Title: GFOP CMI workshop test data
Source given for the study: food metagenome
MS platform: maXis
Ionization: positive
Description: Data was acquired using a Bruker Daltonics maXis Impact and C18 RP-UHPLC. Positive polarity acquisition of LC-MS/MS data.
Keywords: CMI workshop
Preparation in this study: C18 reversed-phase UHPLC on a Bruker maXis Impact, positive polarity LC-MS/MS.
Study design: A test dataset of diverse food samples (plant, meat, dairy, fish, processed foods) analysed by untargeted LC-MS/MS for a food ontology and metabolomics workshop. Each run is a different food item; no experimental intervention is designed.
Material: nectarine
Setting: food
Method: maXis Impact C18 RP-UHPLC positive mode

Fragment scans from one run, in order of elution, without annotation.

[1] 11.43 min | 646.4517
	[643.7700, 100]
	[409.2678, 79]
	[380.2461, 73]
	[365.1088, 62]
	[644.0998, 61]
	[505.3361, 57]
	[467.3139, 56]
	[621.4163, 48]
	[447.2930, 48]
	[438.2888, 48]

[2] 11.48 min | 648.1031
	[648.1051, 100]
	[621.4182, 5]
	[467.3161, 4]
	[447.2984, 4]
	[505.3327, 3]
	[563.3782, 3]
	[365.1036, 3]
	[389.2528, 3]
	[438.7850, 3]
	[632.0872, 2]

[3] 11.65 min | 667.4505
	[667.4520, 100]
	[365.1041, 8]
	[496.3305, 6]
	[651.7656, 5]
	[664.4289, 5]
	[613.4867, 4]
	[621.4152, 4]
	[505.3350, 4]
	[467.3099, 4]
	[447.2774, 4]

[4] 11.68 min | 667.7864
	[667.7869, 100]
	[365.1081, 5]
	[475.2833, 4]
	[467.3117, 3]
	[438.2916, 3]
	[554.3699, 3]
	[505.3330, 3]
	[87.0424, 3]
	[651.4264, 2]
	[203.0484, 2]

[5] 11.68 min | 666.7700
	[666.7709, 100]
	[365.1057, 14]
	[438.2886, 11]
	[664.1773, 9]
	[447.2982, 9]
	[651.4330, 9]
	[563.3810, 7]
	[505.3321, 6]
	[664.4330, 6]
	[533.3250, 6]

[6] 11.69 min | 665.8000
	[663.4506, 100]
	[662.7802, 91]
	[467.3105, 82]
	[365.1020, 77]
	[663.1199, 69]
	[563.3776, 68]
	[651.4385, 62]
	[447.2917, 55]
	[438.2868, 51]
	[380.2497, 41]

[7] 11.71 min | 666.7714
	[666.7704, 100]
	[365.1062, 14]
	[409.2666, 10]
	[505.3349, 9]
	[563.3749, 9]
	[652.1053, 7]
	[496.3322, 7]
	[525.3531, 7]
	[663.4472, 7]
	[447.2907, 7]

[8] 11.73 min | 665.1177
	[662.7809, 100]
	[663.4477, 97]
	[447.2903, 80]
	[365.1071, 72]
	[409.7732, 68]
	[663.1212, 65]
	[389.2529, 53]
	[438.2916, 53]
	[467.3116, 53]
	[505.3401, 52]

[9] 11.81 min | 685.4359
	[685.4363, 100]

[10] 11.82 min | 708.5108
	[663.4556, 100]
	[607.3914, 99]
	[551.3294, 97]
	[495.2672, 68]
	[664.4590, 41]
	[608.3957, 40]
	[552.3323, 33]
	[496.2727, 27]
	[439.2047, 15]
	[609.3998, 8]

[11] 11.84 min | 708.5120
	[607.3933, 100]
	[663.4537, 86]
	[551.3296, 84]
	[495.2683, 82]
	[552.3339, 42]
	[664.4554, 40]
	[608.3978, 36]
	[496.2674, 20]
	[365.1082, 10]
	[665.4592, 9]

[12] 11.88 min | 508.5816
	[508.5811, 100]
	[207.0257, 4]
	[203.0542, 4]
	[506.5645, 4]
	[132.9848, 4]
